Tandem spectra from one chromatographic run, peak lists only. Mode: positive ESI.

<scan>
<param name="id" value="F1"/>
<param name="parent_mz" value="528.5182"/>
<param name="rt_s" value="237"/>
<mz>105.0705 137.0376 153.0868 173.0661 185.1518 195.1200 199.0477 203.1024 221.1070 230.1605 233.0556 253.0963 256.1318 283.0893 294.1809 324.1971 347.2219 366.1806 377.1792 417.2462 423.2919 426.9517 460.6670 461.1497 512.2854 517.1431 525.2699 526.2857</mz>
<intensity>16 15 16 17 100 19 27 15 16 16 20 17 16 16 20 22 16 17 20 15 18 16 18 15 16 17 16 22</intensity>
</scan>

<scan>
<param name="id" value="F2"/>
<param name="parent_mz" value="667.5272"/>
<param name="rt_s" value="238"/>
<mz>94.0377 136.0510 150.0639 162.1523 165.0896 173.0899 177.0894 179.0624 184.1224 221.1044 235.0988 245.0727 249.1486 320.2434 329.1728 343.1466 345.1663 346.1662 347.1721 348.1926 407.1630 437.1957 515.2269 569.6332 587.2256 591.2009 664.3857 665.4094</mz>
<intensity>5 7 6 6 7 5 6 5 5 6 5 6 6 6 5 5 100 41 14 8 6 10 6 7 6 6 6 31</intensity>
</scan>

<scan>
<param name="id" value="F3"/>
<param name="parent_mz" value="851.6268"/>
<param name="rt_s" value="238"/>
<mz>121.1006 133.9824 163.1115 210.1592 212.0066 223.0437 240.0583 296.9112 303.1221 345.1675 351.0484 360.0535 365.2336 398.2183 431.1277 437.1908 438.1948 441.2347 441.3016 445.9917 493.2172 533.2219 534.2849 595.1071 617.5181 676.0147 771.6602 809.2424</mz>
<intensity>9 10 10 9 10 8 9 8 9 9 10 9 8 10 9 100 35 9 12 10 11 10 12 14 10 8 9 9</intensity>
</scan>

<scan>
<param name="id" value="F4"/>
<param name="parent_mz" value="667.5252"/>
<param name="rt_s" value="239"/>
<mz>90.8769 107.9374 157.0966 165.1306 191.0336 191.1095 210.2025 221.1162 232.1425 241.0861 261.0665 272.1882 321.1522 324.0651 345.1662 345.2378 346.1707 346.2442 347.1771 349.1902 417.2289 464.8928 474.7484 537.5372 546.0784 555.6339 659.7848 665.4063</mz>
<intensity>3 3 3 3 3 3 3 3 3 3 3 3 3 3 100 3 16 3 7 4 3 3 3 3 3 3 3 18</intensity>
</scan>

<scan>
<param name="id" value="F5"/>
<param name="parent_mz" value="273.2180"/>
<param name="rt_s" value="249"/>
<mz>109.0640 111.0788 119.0841 135.0784 137.0941 139.1107 145.1004 147.0779 157.1001 159.1170 161.0941 163.1113 171.1162 183.1199 185.0972 187.1109 189.1255 191.1405 197.1339 199.1089 203.1055 213.1207 213.1612 215.1425 231.1367 231.1702 255.1709 271.1304</mz>
<intensity>34 40 39 100 73 35 44 43 80 78 39 65 82 37 48 32 33 62 40 74 54 37 70 46 34 47 58 53</intensity>
</scan>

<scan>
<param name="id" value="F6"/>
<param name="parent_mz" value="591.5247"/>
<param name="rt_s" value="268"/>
<mz>109.0641 159.1401 200.0452 204.1442 209.0926 251.0616 259.0989 263.1247 265.1265 268.9539 290.0997 298.0677 301.1677 301.2160 317.0748 323.1164 337.2245 367.1035 424.8789 432.1908 435.1288 437.1485 449.8586 528.8311 530.6219 556.3343 568.6805 589.2397</mz>
<intensity>82 98 98 84 70 78 70 88 84 100 74 84 92 100 98 74 70 72 74 86 70 100 100 70 72 76 78 92</intensity>
</scan>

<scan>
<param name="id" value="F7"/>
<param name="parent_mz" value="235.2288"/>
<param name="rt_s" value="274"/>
<mz>107.0837 121.0976 121.1151 123.0830 139.1087 144.0929 145.0971 147.0194 147.1170 149.0970 161.0931 164.1060 165.1528 175.1135 177.0808 183.0728 190.1594 194.0787 196.0687 196.1049 199.1148 199.1464 207.8744 209.1617 217.1588 218.1758 221.1808 233.1549</mz>
<intensity>43 29 27 32 48 28 51 32 29 45 31 32 28 35 32 34 29 33 31 31 28 42 31 31 100 31 29 40</intensity>
</scan>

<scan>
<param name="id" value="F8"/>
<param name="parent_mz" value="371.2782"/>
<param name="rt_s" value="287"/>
<mz>123.0828 148.0416 161.0105 175.0351 205.0804 226.9590 229.0654 232.9396 233.1511 247.1229 249.9526 250.9350 266.0861 269.2016 271.0560 271.1215 272.1776 283.0990 292.9362 293.1765 295.9376 319.2232 326.9726 328.0277 353.2325 354.0407 365.1610 367.2066</mz>
<intensity>49 39 39 100 38 63 44 37 37 38 45 36 40 44 41 36 40 48 53 36 44 40 36 36 36 36 39 40</intensity>
</scan>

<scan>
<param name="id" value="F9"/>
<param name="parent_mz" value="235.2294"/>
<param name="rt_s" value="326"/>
<mz>95.0503 98.0477 119.0823 122.0560 135.0845 137.1367 141.0347 145.0639 147.1131 148.0607 149.1013 159.1121 168.9485 170.0106 172.0456 176.9691 179.1067 181.0478 184.9998 189.1269 197.0194 207.1714 209.0805 215.0307 215.1724 224.0780 232.1989 233.1307</mz>
<intensity>40 41 46 40 51 46 47 61 43 37 39 54 43 39 45 39 100 44 40 54 93 43 38 61 46 45 39 42</intensity>
</scan>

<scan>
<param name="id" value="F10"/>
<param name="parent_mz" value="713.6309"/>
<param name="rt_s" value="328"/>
<mz>95.0446 189.0328 200.9464 226.9530 236.1332 243.1317 269.9594 285.1046 319.1859 323.1193 337.2018 374.2092 411.9345 417.2139 467.2553 490.2737 494.2252 551.0186 553.3051 599.1434 629.0241 629.2687 633.2034 636.1060 649.2877 674.3298 706.7324 711.3731</mz>
<intensity>57 52 47 64 63 53 47 48 57 67 58 51 54 55 54 55 51 63 47 71 59 54 55 51 66 47 48 100</intensity>
</scan>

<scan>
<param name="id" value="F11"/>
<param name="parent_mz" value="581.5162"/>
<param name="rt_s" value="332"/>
<mz>107.0821 130.0376 179.1147 195.0359 226.1413 227.8983 237.0333 242.1091 259.0924 271.0887 273.1404 311.1389 345.1338 370.8987 371.1785 406.1796 414.8398 447.8764 448.7148 457.2019 471.8782 475.3904 579.3350</mz>
<intensity>66 52 55 100 49 49 52 78 67 55 67 52 62 51 86 51 70 51 74 71 51 73 55</intensity>
</scan>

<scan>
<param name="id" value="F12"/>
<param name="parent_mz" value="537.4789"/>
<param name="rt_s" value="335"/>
<mz>152.9457 173.0810 177.1335 181.1176 186.0869 193.1535 200.0787 203.9165 220.9230 226.9710 263.1339 301.1650 391.1968 425.2065 426.5082 449.7776 454.1180 455.2000 469.6545 475.2775 477.1187 481.1434 516.2620 516.4338 520.0080 528.4871 535.2654 535.3031</mz>
<intensity>63 57 76 62 55 55 62 72 54 66 60 56 78 54 61 60 57 55 56 54 56 65 65 54 72 100 82 83</intensity>
</scan>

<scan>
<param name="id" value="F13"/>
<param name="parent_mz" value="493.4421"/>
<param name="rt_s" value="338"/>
<mz>143.0790 151.0686 156.0744 165.1318 171.0629 173.0336 212.9393 233.1519 236.1329 243.1222 262.1531 263.1238 275.1662 280.1365 288.9119 313.1704 326.1593 340.8141 350.8982 356.9178 375.9623 393.9442 394.1654 412.1441 462.2784 481.2343 491.2188 491.2676</mz>
<intensity>44 43 43 56 67 51 50 58 46 49 50 50 47 47 81 44 43 50 100 56 43 47 54 52 44 46 53 68</intensity>
</scan>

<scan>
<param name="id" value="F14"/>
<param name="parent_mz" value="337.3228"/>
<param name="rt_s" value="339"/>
<mz>58.0081 107.8700 124.1157 136.9875 152.9429 179.9648 197.0779 197.1869 198.2109 230.1172 235.1432 237.2258 238.1484 250.0779 256.2646 257.0521 257.1059 258.1859 258.2792 258.9699 259.0884 259.2742 264.2386 265.0738 276.9548 311.1803 321.1759 335.2184</mz>
<intensity>60 73 60 55 52 59 63 48 65 75 63 67 52 76 51 61 56 61 100 64 60 72 64 64 57 56 59 61</intensity>
</scan>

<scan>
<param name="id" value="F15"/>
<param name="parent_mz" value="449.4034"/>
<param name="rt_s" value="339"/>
<mz>91.0635 107.0510 107.0860 133.1004 137.0924 139.1058 142.0549 161.1137 188.0625 207.1398 221.1149 223.1286 225.1216 245.1151 316.1177 316.1991 326.2958 350.8683 372.1944 378.1803 386.9883 396.2105 406.2871 420.2429 421.2483 429.3107 436.7685 446.3061</mz>
<intensity>85 68 100 74 61 77 66 79 81 81 82 79 69 84 89 65 81 74 69 65 65 66 76 66 69 68 66 84</intensity>
</scan>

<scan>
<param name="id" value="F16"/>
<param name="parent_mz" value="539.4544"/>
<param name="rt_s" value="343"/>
<mz>131.0853 165.1289 227.2002 241.1369 244.1063 280.1193 304.1051 357.2254 367.2197 368.8957 399.9857 419.2922 430.2752 457.9026 466.1920 489.4883 489.9903 494.9140 498.4941 500.9886 520.1287 528.5264 529.7944 536.2968 536.7993 536.8344 537.2465 537.3425</mz>
<intensity>42 42 96 44 45 44 37 42 39 39 43 40 39 39 48 39 39 45 75 43 48 62 39 48 41 39 55 100</intensity>
</scan>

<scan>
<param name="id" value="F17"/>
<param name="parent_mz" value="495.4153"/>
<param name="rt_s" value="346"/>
<mz>111.1136 170.9530 175.0991 199.0965 216.1125 219.0565 227.1966 230.2040 257.1437 266.0425 288.9168 295.0945 315.1585 362.3316 392.3488 414.2177 417.1551 418.8801 421.1353 430.0888 435.8692 458.4896 463.2571 465.2637 484.2801 492.2838 492.7770 493.3008</mz>
<intensity>44 38 36 34 44 37 100 35 43 34 55 35 38 38 42 38 37 42 38 37 35 51 36 36 38 35 36 85</intensity>
</scan>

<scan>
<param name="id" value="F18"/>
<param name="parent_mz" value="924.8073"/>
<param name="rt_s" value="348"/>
<mz>121.0942 181.1189 226.9483 231.9155 303.1642 310.1649 325.2057 395.1909 442.3396 452.9322 485.8083 493.2445 500.2697 503.1178 552.2906 565.9452 606.0707 638.5278 675.9848 677.9852 722.3765 723.1790 768.4698 782.2111 789.9851 868.7516 922.0119 923.0117</mz>
<intensity>6 7 5 5 7 6 5 6 5 5 5 5 6 5 5 5 5 5 6 6 5 6 8 7 11 5 100 35</intensity>
</scan>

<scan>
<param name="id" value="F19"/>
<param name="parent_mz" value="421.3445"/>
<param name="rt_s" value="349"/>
<mz>107.0852 131.0823 146.9816 149.0199 165.1280 167.1671 213.1090 220.9258 221.1152 229.0692 235.9661 267.1103 288.9216 295.0933 310.8938 315.9031 321.1472 322.1514 331.9830 334.0237 338.6585 341.2708 346.1960 360.8696 361.7130 375.1805 380.1885 419.2517</mz>
<intensity>60 57 61 55 75 56 68 61 71 61 71 63 75 59 76 65 89 55 55 64 69 63 80 55 100 64 69 56</intensity>
</scan>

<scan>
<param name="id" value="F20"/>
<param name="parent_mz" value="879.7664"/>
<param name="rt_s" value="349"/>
<mz>226.9569 256.0303 288.9216 307.1264 336.9213 430.9005 481.2874 506.1657 552.3085 561.0647 569.3246 573.3438 580.1537 583.2781 639.3668 640.6606 664.0647 665.2498 705.2935 719.3408 792.6518 810.7376 817.4543 827.2064 830.8676 839.4130 857.9751 862.5742</mz>
<intensity>54 66 57 47 62 53 53 47 62 55 57 50 51 100 49 62 67 71 55 78 53 58 50 57 57 74 54 51</intensity>
</scan>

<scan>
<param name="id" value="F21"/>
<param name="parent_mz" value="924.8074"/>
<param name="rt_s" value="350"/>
<mz>127.1099 165.1280 204.1079 288.9182 337.2355 361.9401 370.2057 409.1812 413.1597 421.2230 433.9460 569.3293 585.1010 596.7782 653.3296 662.9166 677.9704 678.9722 725.1431 745.3171 749.2010 789.9858 851.0239 922.0033 923.0102 923.1255</mz>
<intensity>5 4 5 4 4 4 4 4 4 5 4 4 5 5 4 5 8 4 4 4 4 5 5 100 27 5</intensity>
</scan>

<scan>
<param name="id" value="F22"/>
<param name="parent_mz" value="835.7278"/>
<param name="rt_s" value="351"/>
<mz>111.1236 155.1051 165.1279 179.1103 205.0442 217.0808 250.1829 299.1061 333.2166 356.0507 358.1640 385.2256 394.8460 431.2472 445.0674 446.1007 472.2237 530.7533 611.3176 638.2047 675.9108 695.0098 743.4490 744.3608 761.7474 769.3398 793.1686 834.2266</mz>
<intensity>81 59 73 60 57 67 74 60 70 63 69 67 61 61 57 61 77 66 66 61 64 73 86 66 70 86 100 66</intensity>
</scan>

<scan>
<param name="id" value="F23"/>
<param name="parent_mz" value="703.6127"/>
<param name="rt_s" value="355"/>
<mz>119.0855 206.1226 207.0808 207.1438 221.1071 243.7348 249.1044 251.1721 257.1584 280.2540 293.1989 297.1767 321.1875 346.0143 365.1230 427.2432 479.2199 495.2163 507.2762 519.8349 542.2436 591.3214 640.8212 642.3384 666.8156 689.7944 701.3033 703.6080</mz>
<intensity>37 32 35 37 35 31 36 33 40 32 38 58 31 38 32 100 35 31 58 31 32 32 35 35 34 52 32 36</intensity>
</scan>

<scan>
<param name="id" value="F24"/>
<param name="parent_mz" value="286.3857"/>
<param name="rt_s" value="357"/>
<mz>95.0399 105.0645 107.0873 135.0765 143.0970 152.9418 173.1292 175.0406 183.1221 191.1395 193.0799 203.1822 207.1355 212.0936 215.0803 220.0671 220.9308 221.0838 221.1045 229.0814 229.1175 232.1001 232.9345 239.1251 257.2417 259.2115 268.3007 284.2912</mz>
<intensity>55 55 53 62 66 70 53 68 56 62 57 69 58 57 74 53 66 53 65 52 65 69 77 58 56 58 100 92</intensity>
</scan>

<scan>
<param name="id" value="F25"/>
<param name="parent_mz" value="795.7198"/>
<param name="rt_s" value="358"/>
<mz>137.0963 173.1243 202.1684 203.1400 237.1510 242.7487 265.1145 292.9579 310.2422 316.9480 336.2138 353.1813 363.1951 369.2499 406.9510 433.1224 443.2485 490.7857 491.2580 585.0156 613.2988 627.7679 664.6970 733.3557 737.0138 740.5240 772.3807 793.3707</mz>
<intensity>100 77 75 75 72 95 75 70 87 82 70 70 73 73 73 70 87 80 82 75 85 87 75 75 75 82 73 98</intensity>
</scan>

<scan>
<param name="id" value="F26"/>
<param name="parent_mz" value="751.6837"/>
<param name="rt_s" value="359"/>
<mz>96.9193 149.0980 163.0762 179.1080 203.1031 215.0660 220.9273 226.9513 227.2002 273.1810 325.0085 327.2112 331.0705 333.2102 376.1338 412.0852 414.1803 420.1304 424.8792 541.8049 544.8105 555.8741 557.1791 692.5009 710.0325 712.6808 726.6724 749.4175</mz>
<intensity>51 61 56 55 55 60 58 91 79 58 61 51 63 51 52 61 54 55 57 55 52 62 54 64 56 64 55 100</intensity>
</scan>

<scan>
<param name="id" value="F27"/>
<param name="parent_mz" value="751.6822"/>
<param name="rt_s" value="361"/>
<mz>107.0093 118.1518 175.0382 179.1080 183.0658 188.1133 210.1538 221.1196 267.1726 273.1843 303.1158 303.1598 305.0034 307.1758 319.2157 333.2174 361.1197 469.9400 523.0671 551.2858 557.8275 574.9326 578.5167 585.9639 591.4778 634.9929 682.2908 696.7332</mz>
<intensity>73 90 85 85 80 76 75 97 78 83 70 73 85 71 70 81 85 75 78 100 73 71 78 95 76 76 76 78</intensity>
</scan>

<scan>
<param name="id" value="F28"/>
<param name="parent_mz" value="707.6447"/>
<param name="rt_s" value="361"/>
<mz>123.1172 165.1308 165.1487 181.1190 183.0792 185.0744 185.0933 193.0829 203.1173 221.0249 226.9472 232.1307 252.1799 263.1190 271.1358 315.1178 331.1920 336.1516 340.9517 347.1785 371.1642 372.1846 468.4529 546.3769 549.2832 554.3175 704.3948 705.3794</mz>
<intensity>90 75 62 71 67 58 65 72 64 70 68 58 62 62 59 84 62 65 67 61 62 59 83 62 75 65 68 100</intensity>
</scan>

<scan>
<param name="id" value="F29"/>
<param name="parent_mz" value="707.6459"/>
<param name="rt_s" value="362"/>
<mz>139.1119 158.9604 165.1231 166.1295 167.0670 204.1422 219.0971 221.1490 226.9511 254.0888 258.1523 283.1469 310.1893 333.2027 358.9145 422.8673 429.2214 430.3270 454.2543 480.2015 509.3319 539.2554 551.2621 588.7269 660.4041 672.9200 698.8091 705.3927</mz>
<intensity>44 50 34 34 45 37 35 35 76 35 36 50 41 37 38 38 38 35 36 38 50 38 36 39 47 38 38 100</intensity>
</scan>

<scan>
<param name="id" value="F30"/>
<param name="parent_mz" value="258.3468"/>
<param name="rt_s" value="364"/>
<mz>46.0631 122.0684 123.1171 149.1295 157.1068 159.1110 161.1329 163.1448 173.1032 176.1456 178.9455 179.9627 192.9408 196.9035 197.9715 198.0444 201.1284 204.1082 208.0789 214.9304 218.9676 219.0795 227.0261 231.1161 248.1135 248.1386 256.0465 256.2956</mz>
<intensity>43 35 40 39 48 46 43 47 65 41 40 72 47 46 43 48 70 40 48 40 37 48 53 44 37 52 40 100</intensity>
</scan>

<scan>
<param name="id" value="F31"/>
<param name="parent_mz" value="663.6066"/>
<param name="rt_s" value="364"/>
<mz>140.0618 164.1121 177.1241 185.0932 207.1315 217.1106 225.1625 226.9512 241.1142 264.1561 273.1546 301.1372 311.2100 329.0891 361.0704 409.1334 432.2818 464.2629 480.7817 492.2328 506.2111 528.8672 556.4792 589.2534 598.9247 625.8842 642.8997 660.8952</mz>
<intensity>66 70 61 68 66 72 72 65 59 73 57 57 68 61 59 61 69 68 58 61 65 58 74 100 63 63 59 58</intensity>
</scan>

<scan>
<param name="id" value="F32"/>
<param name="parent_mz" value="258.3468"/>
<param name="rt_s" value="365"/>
<mz>93.0698 111.0778 128.0633 135.0791 143.1545 165.1234 171.0517 173.1270 178.9458 179.0979 179.9641 180.9725 194.1214 194.1408 194.9152 197.9719 207.0615 207.1732 209.0477 210.8931 217.0757 218.9555 220.0116 221.1050 239.1811 256.1425 256.2626 256.2955</mz>
<intensity>19 20 24 19 18 20 22 19 18 21 31 17 17 17 21 19 17 17 17 19 23 20 23 20 22 20 41 100</intensity>
</scan>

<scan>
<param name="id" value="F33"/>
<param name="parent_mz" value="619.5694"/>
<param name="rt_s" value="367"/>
<mz>149.0593 151.0728 204.1512 207.1332 226.0801 226.9487 227.1975 233.1539 275.2079 289.0985 290.9149 298.9146 311.2037 312.9754 326.8699 330.1556 354.8778 391.1394 391.8087 424.6666 527.1674 556.7855 573.2695 573.9892 575.2771 577.7281 597.4805 617.3820</mz>
<intensity>57 73 59 58 61 100 82 95 73 59 58 55 55 55 57 62 65 58 55 85 88 66 58 68 65 57 61 99</intensity>
</scan>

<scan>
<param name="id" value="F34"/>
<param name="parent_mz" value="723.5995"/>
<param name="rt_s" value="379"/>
<mz>133.0998 163.0663 173.1139 205.0848 205.1218 213.0893 216.1152 217.1578 223.1276 226.9635 241.1084 279.1502 285.1298 303.1854 305.1845 310.8912 336.1338 356.7282 392.1986 468.2339 485.2585 502.2351 511.2703 525.2847 577.0585 706.4005 706.4798 721.4050</mz>
<intensity>74 73 96 71 76 98 84 74 73 82 90 69 80 88 73 74 78 100 73 92 84 94 73 86 74 78 71 74</intensity>
</scan>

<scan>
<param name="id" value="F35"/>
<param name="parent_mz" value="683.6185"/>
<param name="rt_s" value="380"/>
<mz>99.9200 139.0042 147.0834 164.1251 179.1002 187.1132 192.0973 207.0758 220.9334 235.1635 236.1074 255.2324 299.1927 301.1427 346.1859 362.9223 401.1634 411.2482 413.2822 445.2872 469.7766 568.8610 622.8471 650.3847 666.3530 680.1880 680.4995 681.2623</mz>
<intensity>57 41 60 47 41 41 42 43 67 41 43 40 64 100 43 41 41 43 63 44 50 46 47 72 45 44 46 47</intensity>
</scan>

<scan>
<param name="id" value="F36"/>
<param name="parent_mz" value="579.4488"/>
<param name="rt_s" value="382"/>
<mz>123.1139 195.0734 195.0984 224.1273 226.0260 229.1601 233.0078 245.0826 263.0611 288.9155 291.0978 294.9401 299.1138 299.1955 300.1996 301.0565 301.1396 301.2486 302.1411 302.2215 303.1507 353.1626 497.9050 510.3030 553.7463 561.7921</mz>
<intensity>3 3 3 2 2 2 2 2 2 2 3 2 2 24 4 3 100 3 17 3 5 2 2 2 2 2</intensity>
</scan>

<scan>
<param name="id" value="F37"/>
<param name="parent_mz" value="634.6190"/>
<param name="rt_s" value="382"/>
<mz>133.0928 135.0605 166.1271 192.1440 211.1069 219.9819 239.1163 239.1779 247.1336 269.1017 301.1374 306.3430 321.0851 332.8871 357.1978 359.2271 360.8817 435.3118 436.8410 457.1731 502.7968 532.0851 554.2568 587.3137 617.4270 618.4175 631.3529 632.6035</mz>
<intensity>57 66 61 52 51 52 56 81 52 52 100 60 66 61 55 70 57 55 52 60 51 57 53 51 70 55 52 53</intensity>
</scan>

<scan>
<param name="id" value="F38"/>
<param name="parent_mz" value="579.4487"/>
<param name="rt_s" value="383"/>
<mz>177.0183 211.0317 215.0456 216.2437 226.9514 235.0687 281.3018 283.1673 299.1945 300.1989 301.1391 301.2099 302.0359 302.1435 303.1470 316.1549 327.0962 342.1519 383.1828 391.0445 398.8667 402.1841 417.2071 488.8836 523.0081 533.1505 558.8433 577.3930</mz>
<intensity>5 4 4 6 11 4 4 4 23 9 100 7 6 23 6 5 5 5 4 4 5 5 5 6 4 4 4 4</intensity>
</scan>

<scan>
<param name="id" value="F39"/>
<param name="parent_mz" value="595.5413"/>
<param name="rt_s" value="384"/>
<mz>139.0698 140.0807 142.0613 155.0719 185.0799 191.1496 199.0933 211.1474 223.1066 259.1126 269.9576 287.1438 301.1394 315.1544 319.0807 319.1234 319.2224 331.1818 389.2129 391.1744 402.1682 432.6877 461.3138 473.9173 488.0524 501.1160 506.7938 521.1530</mz>
<intensity>58 60 69 68 71 81 62 65 69 83 60 65 57 57 58 61 87 100 62 62 72 58 79 85 60 64 79 64</intensity>
</scan>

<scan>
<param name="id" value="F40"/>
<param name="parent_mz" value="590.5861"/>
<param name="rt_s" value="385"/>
<mz>86.8740 130.0684 133.0856 151.0775 158.1087 159.0885 165.0900 170.0900 175.1409 178.8951 220.9392 243.1115 251.1572 273.1318 308.2580 311.1682 317.2492 386.4580 391.2098 430.8312 442.1892 444.8629 499.2957 506.2115 523.3040 534.6817 547.2054 573.3975</mz>
<intensity>63 57 60 69 76 70 57 63 72 69 100 61 57 66 73 66 79 64 67 60 57 84 60 73 58 63 64 58</intensity>
</scan>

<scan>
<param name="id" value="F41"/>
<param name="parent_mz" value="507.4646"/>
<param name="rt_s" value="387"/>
<mz>111.0422 135.0561 139.0677 155.0685 164.0410 171.0682 243.1103 249.1872 259.1194 260.8424 276.1264 333.1998 367.4363 381.1918 393.8596 412.0132 421.2178 422.9952 431.1870 440.1042 443.2473 446.2412 462.1824 489.2671 504.3201 505.2366 505.2814 505.3299</mz>
<intensity>31 38 27 34 30 37 29 26 28 26 26 28 28 58 28 29 100 31 28 28 40 30 31 34 36 32 38 28</intensity>
</scan>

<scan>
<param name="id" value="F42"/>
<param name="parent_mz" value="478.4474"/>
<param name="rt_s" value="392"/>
<mz>131.0968 141.9955 144.0946 215.1078 241.1154 257.1188 258.0354 307.8576 316.8466 318.8865 323.2151 329.1955 330.2108 335.1250 342.9292 345.0994 361.1100 369.1788 374.1429 379.2680 409.8763 420.2383 434.2545 435.2538 448.2767 449.5442 458.1924 463.2795</mz>
<intensity>48 46 48 56 54 56 51 51 46 63 56 96 43 57 46 61 47 43 44 66 44 58 100 46 48 43 48 47</intensity>
</scan>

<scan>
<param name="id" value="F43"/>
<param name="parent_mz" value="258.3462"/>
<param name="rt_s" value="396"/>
<mz>105.0693 109.1281 113.0563 119.0561 132.0784 150.9487 159.0817 161.1035 162.9704 173.0701 174.0296 175.1418 177.1225 178.9865 179.9661 197.1330 210.2126 215.0350 215.1751 219.0984 227.0780 235.1675 236.0839 240.2685 241.1959 248.8552 256.2623 256.3038</mz>
<intensity>49 46 49 42 49 45 39 48 47 66 36 42 33 37 39 41 58 36 63 48 67 35 38 59 43 37 64 100</intensity>
</scan>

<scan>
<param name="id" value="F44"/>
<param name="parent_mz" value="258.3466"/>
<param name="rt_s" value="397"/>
<mz>53.9792 107.0859 113.0605 118.8737 133.1003 155.0863 159.1118 161.8013 163.1431 175.0574 175.1470 176.1518 176.9476 178.0372 197.0218 197.9682 199.1419 201.1278 207.1725 208.1719 218.0833 219.0993 240.9919 243.1622 249.8700 255.8791 256.1338 256.3026</mz>
<intensity>48 100 50 39 47 43 43 41 41 44 41 42 47 49 41 44 48 42 42 43 43 51 48 40 61 47 48 52</intensity>
</scan>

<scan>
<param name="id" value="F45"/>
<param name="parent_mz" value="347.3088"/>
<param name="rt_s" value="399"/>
<mz>162.9755 177.0881 191.1409 210.0770 223.0899 227.1354 234.1525 235.1340 257.1525 276.1638 286.1904 289.9901 292.1664 295.1399 296.0533 301.1750 302.1801 306.8915 306.9508 309.1931 311.2435 317.0559 329.1669 330.8949 339.1408 345.1549 345.2345</mz>
<intensity>11 9 6 8 9 7 8 7 8 9 9 8 9 9 8 100 25 7 7 7 7 9 8 7 8 8 7</intensity>
</scan>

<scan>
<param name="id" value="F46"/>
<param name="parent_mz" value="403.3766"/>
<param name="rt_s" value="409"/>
<mz>123.1112 158.9613 159.1118 175.1101 207.0079 219.1249 224.9125 252.0705 260.7372 261.1904 265.0477 277.6969 293.2046 317.2861 322.8755 323.1956 323.2224 339.6832 347.1840 361.1783 363.1916 364.6963 366.1837 366.2179 378.1955 380.7306 391.1761 401.2281</mz>
<intensity>56 69 59 54 72 79 54 58 59 54 73 64 56 68 59 94 61 58 69 67 100 62 88 72 63 59 73 96</intensity>
</scan>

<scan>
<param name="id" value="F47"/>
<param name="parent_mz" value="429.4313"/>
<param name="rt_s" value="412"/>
<mz>119.0799 127.1444 147.0597 161.1160 189.0487 202.1607 205.1196 209.1520 226.9516 241.0800 280.8926 287.0964 294.9413 304.8900 329.1738 329.3941 337.1133 347.2162 348.2215 349.1108 353.2051 356.2002 358.1928 360.2106 370.2310 391.8335 427.1976 427.2447</mz>
<intensity>32 38 38 33 32 34 36 35 100 78 35 35 35 39 33 46 32 32 34 41 49 38 32 44 31 35 32 65</intensity>
</scan>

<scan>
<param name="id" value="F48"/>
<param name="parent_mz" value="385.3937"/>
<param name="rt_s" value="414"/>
<mz>100.0755 115.9777 158.0516 165.0880 165.1289 183.0879 191.1408 193.1610 239.1201 245.1862 249.1468 252.8954 263.9276 265.0988 265.1769 268.1241 300.2102 308.2136 309.9278 313.2084 325.2249 337.1898 347.3021 348.2187 367.1929 383.2237 383.2552 383.2970</mz>
<intensity>52 51 100 54 68 54 77 54 94 54 60 51 72 58 56 64 59 52 52 54 78 73 56 62 75 54 77 70</intensity>
</scan>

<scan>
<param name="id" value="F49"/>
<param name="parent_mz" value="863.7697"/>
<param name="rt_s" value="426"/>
<mz>139.1168 151.1094 153.1244 165.1233 223.1305 229.1150 234.1514 277.1655 277.1953 279.1368 290.9724 293.1182 317.1997 355.1850 377.0068 475.0054 497.2261 508.3003 553.2784 568.3247 639.0364 650.6942 661.2645 696.8402 703.0142 733.4800 749.7968 794.1280</mz>
<intensity>59 60 53 58 58 64 54 100 69 51 55 59 72 58 53 67 60 62 54 55 54 53 55 59 54 56 55 59</intensity>
</scan>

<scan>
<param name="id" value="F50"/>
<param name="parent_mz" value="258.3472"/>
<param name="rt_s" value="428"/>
<mz>127.1485 135.0514 150.0985 164.0843 164.9777 183.1091 186.1482 197.9636 199.1469 202.0187 203.0523 218.1414 219.0976 232.9261 243.1956 256.2640 256.2949</mz>
<intensity>100 49 51 60 43 44 73 58 53 55 43 69 43 41 48 56 51</intensity>
</scan>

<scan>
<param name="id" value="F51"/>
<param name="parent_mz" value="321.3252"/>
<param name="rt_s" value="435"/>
<mz>124.1196 124.9879 133.1021 147.1172 196.1089 221.0991 222.0529 226.0142 249.1086 274.1492 299.0349 300.2026 301.2102 305.1428 315.9288 319.1341 319.2193</mz>
<intensity>37 26 32 38 27 37 28 28 37 27 27 31 33 38 30 26 100</intensity>
</scan>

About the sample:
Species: Cyanobacteria
Mass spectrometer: maXis
Preparation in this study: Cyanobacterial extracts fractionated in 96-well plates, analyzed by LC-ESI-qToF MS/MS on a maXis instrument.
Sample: method: LC-ESI-qToF MS/MS, maXis
Title: Cyanobacteria
